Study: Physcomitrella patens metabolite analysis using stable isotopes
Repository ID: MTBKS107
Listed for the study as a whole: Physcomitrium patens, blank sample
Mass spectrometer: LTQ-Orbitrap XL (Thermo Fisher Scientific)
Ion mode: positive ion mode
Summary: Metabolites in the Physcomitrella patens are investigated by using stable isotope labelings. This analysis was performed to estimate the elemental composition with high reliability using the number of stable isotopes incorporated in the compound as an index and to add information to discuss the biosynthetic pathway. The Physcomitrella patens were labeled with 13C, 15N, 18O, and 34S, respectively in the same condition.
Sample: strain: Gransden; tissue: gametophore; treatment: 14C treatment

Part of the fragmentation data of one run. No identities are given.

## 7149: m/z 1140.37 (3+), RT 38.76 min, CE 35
756.71 (29), 757.67 (53), 799.43 (29), 800.40 (99), 801.32 (100), 802.30 (59), 803.19 (38), 828.30 (23), 829.27 (49), 830.26 (52), 879.90 (24), 935.33 (22), 936.04 (20), 936.89 (31), 937.75 (22), 992.76 (41), 993.87 (42), 994.63 (20), 1027.96 (21), 1028.87 (56), 1029.77 (38), 1085.60 (31), 1086.44 (32), 1120.94 (20), 1178.15 (46), 1179.33 (36), 1247.31 (21), 1657.26 (21), 1658.41 (20), 1757.51 (24), 1758.58 (25), 1759.47 (27), 1760.45 (28), 1814.50 (21), 1815.53 (34), 1816.70 (31)

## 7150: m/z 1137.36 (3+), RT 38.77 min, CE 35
755.67 (27), 756.49 (23), 757.30 (18), 798.87 (61), 799.89 (100), 800.52 (60), 801.23 (36), 802.03 (20), 819.48 (24), 827.62 (43), 828.49 (22), 829.32 (54), 934.05 (24), 935.21 (35), 935.94 (26), 991.11 (23), 991.79 (34), 992.74 (37), 1026.60 (23), 1027.42 (28), 1028.06 (24), 1028.83 (23), 1083.55 (25), 1084.65 (51), 1085.82 (28), 1176.37 (31), 1177.35 (22), 1357.14 (22), 1428.47 (18), 1429.64 (22), 1655.99 (24), 1657.21 (31), 1755.85 (31), 1756.69 (20), 1813.40 (32), 1814.50 (21)

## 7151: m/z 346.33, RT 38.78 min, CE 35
118.15 (2), 122.00 (6), 284.49 (2), 298.33 (100), 310.28 (4), 328.35 (36)

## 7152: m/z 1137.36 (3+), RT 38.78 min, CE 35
755.82 (35), 756.78 (24), 797.98 (18), 798.90 (45), 799.85 (100), 800.58 (20), 801.32 (29), 827.23 (47), 828.31 (39), 829.16 (35), 877.00 (23), 933.43 (20), 934.39 (22), 935.17 (22), 991.09 (50), 991.98 (45), 1025.70 (20), 1026.46 (17), 1027.10 (40), 1028.06 (25), 1082.66 (24), 1083.55 (32), 1084.40 (30), 1119.45 (21), 1175.53 (25), 1176.44 (19), 1428.21 (23), 1429.39 (21), 1754.22 (24), 1755.08 (17), 1756.03 (17), 1811.62 (17), 1812.45 (18), 1813.33 (18), 1814.89 (20), 1901.03 (18)

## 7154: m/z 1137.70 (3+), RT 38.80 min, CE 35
755.25 (17), 756.33 (27), 757.32 (41), 758.39 (27), 798.54 (19), 799.41 (54), 800.31 (100), 801.24 (84), 802.14 (32), 828.47 (26), 829.27 (42), 830.47 (44), 878.26 (17), 879.24 (19), 935.09 (22), 935.84 (24), 936.79 (19), 991.20 (24), 992.28 (56), 993.48 (34), 994.56 (19), 1027.71 (39), 1028.58 (25), 1029.46 (28), 1084.48 (27), 1085.45 (34), 1086.33 (29), 1087.54 (17), 1657.71 (17), 1757.64 (20), 1759.42 (20), 1813.51 (33), 1814.52 (27), 1815.45 (19), 1816.54 (24), 1817.59 (17)

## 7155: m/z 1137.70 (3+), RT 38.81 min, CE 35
755.16 (24), 756.39 (63), 757.30 (44), 799.24 (94), 800.28 (100), 801.17 (85), 802.04 (27), 819.69 (28), 827.88 (47), 828.89 (61), 829.92 (39), 935.19 (54), 936.30 (53), 990.84 (28), 991.89 (66), 992.84 (75), 1026.77 (41), 1027.56 (36), 1028.25 (37), 1029.13 (23), 1083.84 (36), 1084.89 (60), 1085.85 (25), 1120.44 (26), 1176.77 (32), 1178.06 (37), 1333.97 (26), 1358.73 (26), 1360.42 (26), 1544.45 (23), 1756.55 (30), 1757.41 (22), 1758.44 (23), 1813.26 (40), 1814.51 (31), 1815.79 (23)

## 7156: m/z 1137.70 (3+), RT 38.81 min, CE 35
756.85 (28), 757.79 (43), 758.71 (23), 799.61 (72), 800.96 (100), 801.87 (66), 802.79 (46), 821.44 (22), 828.17 (29), 829.27 (46), 830.25 (43), 831.25 (23), 935.83 (31), 936.78 (44), 937.81 (23), 992.77 (30), 993.56 (34), 994.57 (21), 1028.93 (37), 1029.91 (35), 1084.96 (29), 1085.95 (43), 1086.63 (20), 1087.47 (21), 1122.12 (30), 1246.25 (26), 1430.53 (19), 1432.38 (21), 1658.45 (25), 1659.64 (20), 1759.52 (30), 1814.57 (21), 1815.43 (20), 1816.45 (31), 1817.49 (25), 1903.29 (20)

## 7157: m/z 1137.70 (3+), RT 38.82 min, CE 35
755.38 (34), 756.34 (31), 757.22 (26), 798.93 (56), 799.74 (100), 800.76 (74), 826.78 (21), 827.98 (31), 828.92 (51), 829.93 (18), 877.77 (21), 878.68 (21), 934.51 (23), 935.32 (19), 990.95 (32), 991.80 (32), 992.83 (23), 1026.88 (29), 1027.63 (29), 1028.39 (29), 1083.95 (55), 1085.05 (18), 1119.53 (21), 1120.42 (22), 1175.41 (18), 1177.05 (19), 1543.13 (22), 1655.53 (22), 1755.47 (21), 1756.57 (23), 1757.69 (18), 1811.09 (22), 1811.89 (19), 1812.83 (37), 1813.87 (17), 1815.11 (26)

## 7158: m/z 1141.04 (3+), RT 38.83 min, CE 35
757.31 (32), 758.04 (27), 758.74 (27), 799.87 (41), 800.58 (22), 801.30 (100), 802.28 (89), 803.16 (45), 821.41 (24), 828.75 (24), 829.73 (44), 830.45 (27), 831.23 (31), 879.15 (22), 936.42 (23), 937.78 (34), 992.94 (27), 993.83 (35), 994.70 (36), 1029.59 (25), 1030.32 (36), 1085.43 (45), 1086.66 (40), 1088.00 (25), 1122.71 (20), 1179.53 (19), 1360.40 (19), 1431.36 (20), 1433.61 (19), 1660.43 (24), 1759.37 (20), 1760.39 (23), 1815.68 (21), 1816.41 (26), 1817.54 (34), 1818.73 (27)

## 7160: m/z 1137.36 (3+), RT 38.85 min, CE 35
755.74 (32), 756.77 (46), 757.79 (29), 798.08 (22), 799.26 (68), 800.01 (61), 800.85 (100), 801.78 (55), 802.61 (23), 827.52 (20), 828.27 (35), 829.31 (49), 830.27 (37), 878.92 (23), 935.36 (38), 936.02 (21), 936.73 (22), 991.94 (42), 992.79 (34), 993.94 (34), 1027.21 (46), 1028.24 (32), 1029.09 (26), 1083.43 (28), 1084.43 (41), 1085.33 (32), 1086.32 (20), 1177.15 (27), 1245.38 (20), 1430.38 (20), 1757.49 (21), 1812.72 (26), 1813.64 (25), 1814.51 (24), 1815.60 (25), 1816.65 (21)

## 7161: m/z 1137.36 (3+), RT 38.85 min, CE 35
757.25 (48), 757.98 (23), 799.90 (70), 800.79 (100), 801.48 (66), 802.28 (62), 828.30 (23), 829.28 (79), 830.26 (57), 878.79 (26), 879.75 (32), 934.74 (28), 935.85 (24), 936.67 (29), 937.75 (30), 991.79 (33), 992.96 (62), 994.02 (51), 1028.08 (51), 1028.98 (37), 1029.98 (36), 1085.30 (49), 1086.44 (37), 1121.49 (26), 1177.13 (27), 1178.39 (36), 1391.91 (22), 1431.34 (21), 1432.35 (24), 1658.54 (26), 1659.43 (22), 1757.60 (23), 1758.61 (38), 1759.62 (27), 1815.29 (48), 1816.45 (30)

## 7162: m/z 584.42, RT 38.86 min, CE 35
183.16 (10), 197.10 (8), 199.26 (10), 209.25 (13), 218.21 (9), 223.24 (13), 237.29 (10), 239.29 (12), 255.29 (31), 269.24 (12), 270.25 (17), 275.43 (11), 279.22 (8), 285.21 (10), 297.26 (28), 345.43 (8), 347.21 (8), 349.14 (9), 359.78 (9), 360.46 (20), 363.36 (11), 367.34 (14), 373.33 (10), 391.29 (15), 413.38 (11), 426.14 (11), 431.32 (13), 444.41 (8), 474.40 (12), 491.82 (16), 492.50 (58), 533.36 (9), 548.31 (13), 551.34 (15), 566.30 (100), 569.31 (11)

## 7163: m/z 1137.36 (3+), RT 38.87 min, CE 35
755.69 (43), 756.83 (36), 798.76 (36), 799.82 (100), 800.99 (56), 820.03 (21), 828.63 (33), 878.62 (18), 935.19 (33), 990.63 (18), 991.51 (23), 992.35 (29), 1027.12 (34), 1028.01 (24), 1083.15 (19), 1084.30 (33), 1085.24 (16), 1119.39 (16), 1120.52 (16), 1176.67 (15), 1177.47 (27), 1334.07 (16), 1358.01 (15), 1429.37 (14), 1430.32 (17), 1545.30 (14), 1656.38 (16), 1657.42 (18), 1659.58 (15), 1753.88 (15), 1755.23 (23), 1756.72 (24), 1757.85 (18), 1812.59 (15), 1814.33 (32), 1815.39 (15)

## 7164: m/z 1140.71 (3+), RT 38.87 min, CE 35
756.73 (39), 758.16 (29), 759.07 (23), 800.26 (57), 801.26 (100), 802.21 (90), 803.23 (35), 829.09 (41), 830.18 (57), 831.26 (28), 935.32 (20), 936.39 (36), 937.27 (29), 992.40 (26), 993.27 (51), 994.33 (43), 995.41 (24), 1028.94 (35), 1029.91 (28), 1030.67 (20), 1086.05 (49), 1087.04 (27), 1087.90 (18), 1122.11 (17), 1177.99 (17), 1178.92 (23), 1179.71 (17), 1248.46 (20), 1431.39 (20), 1432.55 (19), 1661.49 (17), 1760.59 (20), 1814.93 (31), 1815.98 (36), 1817.03 (25), 1819.00 (21)

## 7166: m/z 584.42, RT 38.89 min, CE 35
197.20 (13), 199.19 (18), 209.22 (25), 221.20 (13), 223.35 (16), 225.14 (17), 233.25 (13), 235.21 (15), 239.22 (14), 255.27 (58), 257.35 (19), 269.21 (19), 270.24 (26), 275.21 (31), 296.79 (15), 297.40 (33), 299.33 (16), 334.29 (16), 345.42 (15), 359.40 (13), 360.40 (34), 363.25 (15), 367.32 (27), 413.32 (14), 431.38 (13), 441.28 (20), 444.32 (13), 491.66 (39), 492.35 (97), 533.52 (16), 548.46 (13), 551.42 (23), 565.32 (74), 566.41 (100), 567.46 (26), 569.41 (15)

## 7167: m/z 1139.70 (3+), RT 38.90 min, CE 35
755.85 (20), 756.72 (31), 757.79 (45), 799.12 (38), 800.30 (100), 801.30 (93), 802.19 (36), 827.84 (23), 828.44 (21), 829.31 (60), 830.15 (26), 879.23 (25), 935.46 (35), 936.36 (27), 991.48 (25), 992.56 (35), 993.31 (33), 994.32 (23), 1027.87 (44), 1029.04 (54), 1030.18 (18), 1085.04 (55), 1085.92 (27), 1176.33 (18), 1177.32 (26), 1360.23 (25), 1431.44 (18), 1543.48 (22), 1657.15 (23), 1658.02 (21), 1758.62 (22), 1759.55 (20), 1813.31 (23), 1814.42 (33), 1815.51 (23), 1816.52 (24)

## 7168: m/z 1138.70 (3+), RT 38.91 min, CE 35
756.16 (62), 798.10 (23), 799.36 (87), 800.30 (100), 801.13 (53), 827.19 (28), 828.30 (55), 829.22 (24), 830.14 (27), 878.11 (39), 879.36 (23), 934.56 (37), 935.33 (31), 991.90 (62), 992.63 (34), 1026.65 (53), 1027.63 (41), 1028.44 (29), 1083.93 (32), 1084.77 (45), 1085.66 (23), 1175.40 (38), 1176.38 (30), 1177.21 (24), 1177.81 (25), 1245.23 (24), 1357.91 (42), 1430.02 (37), 1656.77 (24), 1658.57 (31), 1757.38 (36), 1758.44 (22), 1812.28 (22), 1813.22 (29), 1814.00 (22), 1814.74 (21)

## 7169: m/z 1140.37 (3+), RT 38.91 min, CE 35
757.18 (61), 758.21 (39), 799.23 (35), 800.48 (100), 801.43 (89), 802.18 (79), 803.23 (32), 828.94 (54), 829.91 (57), 831.01 (29), 878.83 (23), 881.71 (23), 935.79 (28), 936.43 (30), 937.46 (45), 992.93 (41), 993.94 (47), 1028.07 (41), 1028.82 (43), 1029.86 (44), 1030.67 (27), 1084.89 (28), 1085.88 (64), 1086.93 (37), 1121.38 (25), 1177.79 (43), 1179.37 (34), 1245.22 (24), 1247.38 (24), 1658.70 (29), 1757.78 (22), 1758.62 (23), 1759.64 (36), 1814.36 (24), 1815.45 (38), 1817.34 (22)

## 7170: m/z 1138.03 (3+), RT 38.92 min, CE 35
756.00 (35), 757.20 (31), 798.28 (35), 799.22 (100), 800.21 (60), 827.31 (46), 828.12 (46), 829.17 (27), 876.60 (17), 879.07 (19), 926.39 (17), 935.30 (28), 990.06 (17), 991.03 (33), 991.72 (18), 992.82 (22), 1026.63 (19), 1027.51 (28), 1028.45 (36), 1082.47 (21), 1083.55 (55), 1120.02 (24), 1175.31 (31), 1244.28 (22), 1245.48 (21), 1296.27 (17), 1297.94 (24), 1332.33 (18), 1429.54 (17), 1430.75 (16), 1655.28 (19), 1657.37 (20), 1756.68 (37), 1810.76 (16), 1811.81 (17), 1813.10 (35)

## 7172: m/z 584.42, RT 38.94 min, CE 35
183.20 (12), 197.21 (13), 199.24 (14), 209.20 (16), 223.15 (16), 235.29 (12), 237.25 (19), 239.22 (15), 255.35 (41), 257.19 (14), 269.25 (21), 270.19 (19), 271.25 (14), 275.35 (29), 281.24 (13), 285.37 (16), 297.29 (41), 299.28 (15), 325.30 (12), 334.37 (13), 345.29 (17), 349.25 (15), 360.32 (31), 363.26 (14), 367.19 (27), 373.30 (13), 413.25 (15), 441.31 (15), 491.48 (26), 492.35 (90), 533.28 (13), 548.35 (16), 551.45 (20), 565.39 (54), 566.37 (100), 567.33 (19)

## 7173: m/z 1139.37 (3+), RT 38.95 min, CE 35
756.52 (22), 757.18 (34), 798.56 (35), 799.49 (30), 800.26 (70), 801.27 (100), 802.25 (24), 828.02 (35), 829.15 (61), 830.18 (26), 879.02 (18), 935.79 (37), 991.66 (25), 992.56 (53), 993.78 (35), 1026.74 (18), 1027.73 (39), 1029.13 (57), 1060.23 (18), 1084.06 (28), 1084.98 (24), 1086.22 (24), 1119.81 (22), 1120.83 (21), 1176.28 (27), 1177.57 (23), 1244.85 (21), 1359.23 (20), 1429.39 (18), 1658.57 (28), 1756.52 (18), 1757.50 (25), 1812.45 (21), 1814.43 (23), 1815.28 (25), 1902.56 (21)

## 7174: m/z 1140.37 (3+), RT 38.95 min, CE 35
755.78 (20), 756.82 (36), 757.87 (26), 758.54 (24), 759.33 (20), 799.26 (20), 800.25 (67), 801.25 (100), 802.20 (75), 803.28 (20), 829.22 (36), 830.40 (40), 878.63 (21), 879.65 (20), 880.51 (23), 935.78 (21), 937.29 (25), 993.64 (51), 994.49 (26), 1027.93 (34), 1029.00 (50), 1029.78 (29), 1030.79 (28), 1085.15 (36), 1086.05 (28), 1086.68 (22), 1178.63 (32), 1179.55 (23), 1361.24 (21), 1362.50 (20), 1432.53 (26), 1757.56 (30), 1759.47 (21), 1815.55 (39), 1816.54 (21), 1817.63 (25)

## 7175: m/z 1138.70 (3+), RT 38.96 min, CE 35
755.16 (28), 756.22 (36), 757.25 (23), 797.97 (27), 798.90 (41), 799.83 (100), 800.90 (80), 827.72 (37), 828.70 (44), 829.65 (23), 934.29 (33), 935.20 (33), 936.28 (26), 990.90 (20), 991.95 (45), 992.91 (30), 1027.30 (47), 1028.45 (15), 1084.02 (44), 1085.04 (29), 1120.46 (23), 1176.12 (23), 1177.01 (18), 1177.97 (15), 1245.37 (16), 1358.46 (18), 1427.64 (15), 1429.07 (17), 1541.62 (15), 1543.48 (14), 1657.30 (17), 1756.61 (21), 1757.67 (21), 1812.38 (25), 1813.48 (23), 1814.73 (21)

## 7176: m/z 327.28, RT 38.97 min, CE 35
99.11 (2), 112.89 (4), 115.13 (4), 128.94 (5), 161.23 (3), 171.19 (12), 172.01 (43), 181.09 (3), 184.92 (2), 199.00 (11), 210.96 (4), 212.23 (3), 213.18 (5), 215.20 (4), 227.23 (4), 229.08 (3), 245.18 (19), 249.33 (7), 250.83 (2), 253.22 (6), 254.06 (12), 267.33 (4), 268.29 (2), 269.06 (2), 281.28 (4), 283.26 (4), 291.23 (4), 299.13 (3), 309.18 (100), 310.28 (3), 327.60 (3)

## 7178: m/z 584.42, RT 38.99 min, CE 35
183.13 (14), 195.21 (12), 209.13 (20), 213.31 (15), 221.13 (16), 223.31 (18), 235.17 (13), 237.21 (14), 239.24 (18), 241.10 (12), 255.30 (32), 257.17 (16), 269.29 (19), 270.21 (17), 273.30 (12), 275.13 (29), 285.28 (15), 297.26 (32), 333.04 (14), 334.24 (17), 345.37 (13), 357.26 (14), 360.27 (31), 363.30 (19), 367.36 (13), 373.26 (12), 474.39 (17), 491.31 (32), 492.36 (85), 533.51 (12), 548.43 (14), 551.41 (17), 565.27 (80), 566.39 (100), 567.34 (30), 569.37 (13)

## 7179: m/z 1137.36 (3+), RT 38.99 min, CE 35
756.48 (27), 757.26 (32), 758.27 (27), 799.33 (48), 800.38 (100), 801.15 (55), 801.98 (35), 828.01 (24), 828.80 (44), 829.71 (32), 879.43 (36), 934.77 (27), 935.70 (46), 990.99 (24), 991.99 (27), 992.82 (42), 993.68 (21), 1027.48 (29), 1028.71 (43), 1084.88 (31), 1086.03 (22), 1120.79 (20), 1177.78 (38), 1246.54 (18), 1429.18 (21), 1430.24 (18), 1545.04 (20), 1657.59 (28), 1658.50 (23), 1755.25 (19), 1756.37 (19), 1757.51 (26), 1759.43 (22), 1812.75 (17), 1814.56 (36), 1815.58 (23)

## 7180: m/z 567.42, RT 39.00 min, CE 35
185.15 (3), 187.24 (3), 209.25 (3), 221.03 (2), 235.24 (2), 237.18 (3), 277.23 (4), 281.24 (3), 283.31 (5), 289.30 (3), 295.25 (3), 307.18 (2), 331.20 (6), 333.15 (3), 335.34 (4), 337.38 (7), 345.35 (8), 346.33 (2), 349.29 (5), 357.33 (3), 361.30 (6), 375.11 (2), 377.17 (3), 413.37 (4), 415.39 (3), 427.34 (6), 455.45 (2), 469.33 (3), 475.45 (19), 487.50 (9), 493.31 (5), 511.44 (8), 523.39 (2), 531.36 (9), 539.58 (3), 549.48 (100)

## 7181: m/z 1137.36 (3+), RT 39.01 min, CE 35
756.46 (31), 757.31 (29), 798.77 (27), 799.69 (72), 800.42 (83), 801.23 (100), 802.09 (73), 803.14 (26), 820.99 (34), 828.16 (39), 829.23 (67), 830.36 (43), 879.36 (29), 935.77 (47), 936.87 (33), 992.44 (61), 993.52 (46), 1028.30 (56), 1029.31 (35), 1030.38 (40), 1083.90 (29), 1085.00 (40), 1085.93 (56), 1086.82 (38), 1121.47 (27), 1244.16 (26), 1335.33 (39), 1430.64 (27), 1757.62 (29), 1758.55 (32), 1759.47 (45), 1760.40 (28), 1813.58 (34), 1815.50 (26), 1816.42 (45), 1817.47 (29)

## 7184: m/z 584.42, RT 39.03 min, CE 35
195.11 (13), 209.03 (22), 221.28 (18), 223.18 (15), 239.21 (13), 255.23 (43), 269.22 (17), 270.25 (22), 271.24 (13), 275.25 (21), 279.32 (15), 285.13 (13), 290.93 (13), 297.25 (45), 299.27 (17), 334.20 (16), 345.43 (14), 349.24 (14), 360.30 (24), 361.29 (15), 363.33 (18), 365.36 (12), 367.25 (24), 371.81 (17), 431.41 (16), 441.34 (14), 474.42 (24), 477.53 (13), 491.31 (31), 492.32 (100), 548.56 (16), 551.56 (23), 564.81 (23), 565.58 (81), 566.43 (93), 567.41 (28)

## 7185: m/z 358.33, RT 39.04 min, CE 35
298.38 (100), 340.26 (4)

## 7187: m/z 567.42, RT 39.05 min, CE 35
195.23 (4), 197.09 (4), 209.13 (5), 211.24 (5), 217.30 (3), 219.12 (4), 265.22 (3), 267.11 (3), 283.30 (4), 289.25 (3), 295.34 (3), 297.38 (3), 309.33 (3), 337.27 (11), 343.29 (4), 345.28 (7), 347.19 (3), 349.34 (6), 361.38 (9), 371.25 (4), 373.33 (3), 375.25 (6), 401.36 (4), 413.44 (5), 415.44 (3), 427.34 (6), 429.40 (4), 445.37 (3), 467.44 (3), 469.22 (4), 475.30 (26), 487.40 (7), 493.03 (5), 511.45 (6), 531.45 (10), 549.32 (100)

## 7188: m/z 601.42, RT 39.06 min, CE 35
195.16 (3), 204.12 (3), 209.25 (3), 210.28 (2), 221.19 (4), 222.17 (11), 223.20 (7), 224.19 (5), 235.11 (3), 247.20 (3), 265.33 (3), 287.53 (2), 291.29 (2), 361.39 (3), 366.78 (4), 367.52 (3), 379.25 (4), 394.26 (4), 417.40 (4), 443.33 (5), 444.31 (8), 445.38 (7), 493.32 (3), 496.37 (5), 497.39 (4), 509.22 (39), 510.36 (85), 511.42 (100), 529.45 (6), 548.83 (3), 549.59 (3), 566.80 (7), 567.47 (12), 584.83 (26), 585.46 (51), 594.09 (3)

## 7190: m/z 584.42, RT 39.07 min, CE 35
197.22 (12), 209.17 (12), 223.22 (15), 239.21 (12), 255.25 (48), 257.24 (12), 259.22 (12), 265.05 (13), 269.28 (12), 270.23 (14), 275.27 (20), 281.11 (16), 285.27 (14), 297.39 (29), 299.30 (11), 345.39 (17), 349.45 (14), 357.22 (14), 360.25 (21), 361.26 (12), 363.34 (16), 367.21 (16), 373.16 (15), 375.14 (14), 391.28 (12), 413.20 (11), 431.41 (12), 441.32 (12), 474.27 (14), 491.39 (26), 492.41 (79), 548.37 (13), 551.25 (15), 565.35 (69), 566.39 (100), 567.30 (22)

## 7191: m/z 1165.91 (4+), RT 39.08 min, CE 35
834.36 (33), 839.59 (33), 909.28 (52), 913.96 (30), 933.00 (50), 934.58 (54), 1098.75 (29), 1108.02 (26), 1109.84 (44), 1129.42 (28), 1132.72 (26), 1135.55 (26), 1147.45 (29), 1191.61 (28), 1202.79 (28), 1224.25 (50), 1225.03 (45), 1255.19 (27), 1271.09 (35), 1273.57 (43), 1274.46 (42), 1305.87 (58), 1362.27 (33), 1386.17 (64), 1388.61 (29), 1390.77 (36), 1404.80 (57), 1438.71 (67), 1439.41 (75), 1465.17 (37), 1476.69 (83), 1477.37 (100), 1598.00 (29), 1703.97 (26), 1775.10 (33), 1907.79 (81)

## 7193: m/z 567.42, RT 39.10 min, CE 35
169.17 (3), 185.19 (3), 186.96 (3), 197.24 (6), 209.31 (3), 211.17 (3), 223.22 (4), 237.17 (3), 239.09 (3), 253.29 (3), 272.98 (4), 277.28 (5), 283.24 (4), 295.14 (3), 319.26 (3), 333.31 (3), 335.48 (3), 337.27 (10), 343.36 (5), 344.71 (3), 345.46 (5), 349.25 (4), 361.34 (4), 375.44 (3), 413.37 (4), 427.27 (8), 455.33 (4), 469.48 (3), 475.44 (14), 487.39 (8), 491.63 (2), 493.15 (3), 507.22 (3), 511.31 (4), 531.40 (12), 549.39 (100)

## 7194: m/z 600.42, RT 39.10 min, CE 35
209.16 (3), 210.13 (3), 221.20 (6), 222.27 (8), 223.20 (5), 224.21 (2), 249.16 (2), 250.21 (2), 262.13 (2), 277.13 (2), 289.45 (2), 327.31 (2), 365.28 (5), 366.35 (5), 367.41 (2), 378.25 (2), 379.07 (3), 392.41 (4), 393.46 (2), 399.26 (3), 417.44 (2), 418.51 (5), 442.42 (4), 443.31 (6), 444.39 (4), 495.33 (3), 496.42 (4), 507.33 (3), 508.40 (16), 509.41 (67), 510.44 (100), 527.54 (2), 548.52 (3), 566.33 (18), 583.40 (10), 584.39 (45)

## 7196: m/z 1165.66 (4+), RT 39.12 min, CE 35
932.69 (34), 933.60 (24), 934.56 (22), 941.16 (9), 1035.97 (12), 1106.20 (15), 1107.01 (10), 1107.68 (10), 1108.39 (18), 1109.87 (14), 1111.00 (10), 1137.30 (12), 1138.18 (10), 1219.81 (14), 1223.65 (10), 1271.39 (20), 1272.54 (28), 1273.71 (26), 1385.18 (13), 1386.02 (17), 1386.96 (23), 1387.71 (17), 1388.47 (22), 1404.57 (13), 1405.73 (17), 1436.68 (14), 1437.94 (37), 1439.08 (52), 1440.01 (27), 1474.64 (41), 1475.37 (45), 1476.27 (100), 1477.00 (38), 1477.63 (70), 1910.29 (13), 1911.27 (12)

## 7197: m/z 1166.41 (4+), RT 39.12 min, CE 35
838.45 (6), 840.53 (5), 933.93 (10), 934.86 (16), 936.55 (5), 942.26 (9), 971.15 (5), 1028.68 (8), 1035.23 (5), 1074.82 (11), 1080.53 (7), 1107.57 (6), 1108.23 (15), 1216.37 (5), 1219.14 (7), 1267.39 (5), 1273.44 (23), 1322.70 (5), 1367.35 (10), 1378.46 (5), 1385.40 (11), 1387.04 (14), 1387.65 (11), 1406.34 (14), 1421.25 (7), 1434.55 (6), 1439.52 (15), 1440.25 (13), 1445.78 (12), 1475.34 (5), 1476.42 (6), 1477.38 (100), 1478.91 (8), 1687.69 (6), 1837.48 (5), 1910.57 (19)

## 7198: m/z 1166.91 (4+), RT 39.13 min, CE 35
643.80 (25), 835.45 (35), 920.87 (28), 934.65 (80), 936.85 (45), 999.98 (26), 1060.94 (33), 1107.58 (33), 1109.12 (79), 1110.24 (58), 1111.80 (93), 1124.02 (27), 1141.19 (64), 1148.36 (48), 1181.05 (31), 1222.29 (25), 1268.26 (31), 1271.53 (35), 1273.53 (44), 1294.84 (35), 1328.50 (38), 1336.34 (79), 1369.40 (26), 1388.48 (99), 1406.15 (78), 1440.54 (82), 1472.36 (59), 1476.99 (56), 1478.27 (99), 1479.19 (100), 1514.70 (40), 1536.55 (78), 1686.47 (26), 1902.55 (35), 1912.69 (71), 1913.90 (51)

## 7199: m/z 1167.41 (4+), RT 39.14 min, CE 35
512.30 (11), 821.47 (13), 834.64 (17), 844.87 (12), 891.34 (14), 933.90 (10), 935.09 (11), 936.33 (16), 1003.96 (18), 1026.52 (16), 1032.73 (11), 1038.23 (27), 1048.37 (19), 1076.53 (40), 1106.93 (29), 1109.48 (13), 1141.82 (11), 1193.85 (10), 1214.59 (13), 1216.61 (13), 1300.35 (20), 1308.19 (12), 1386.75 (12), 1389.66 (37), 1407.47 (21), 1415.98 (13), 1433.47 (12), 1439.24 (15), 1440.81 (48), 1472.80 (32), 1477.78 (18), 1478.75 (100), 1498.53 (14), 1689.78 (11), 1912.17 (17), 1928.24 (12)
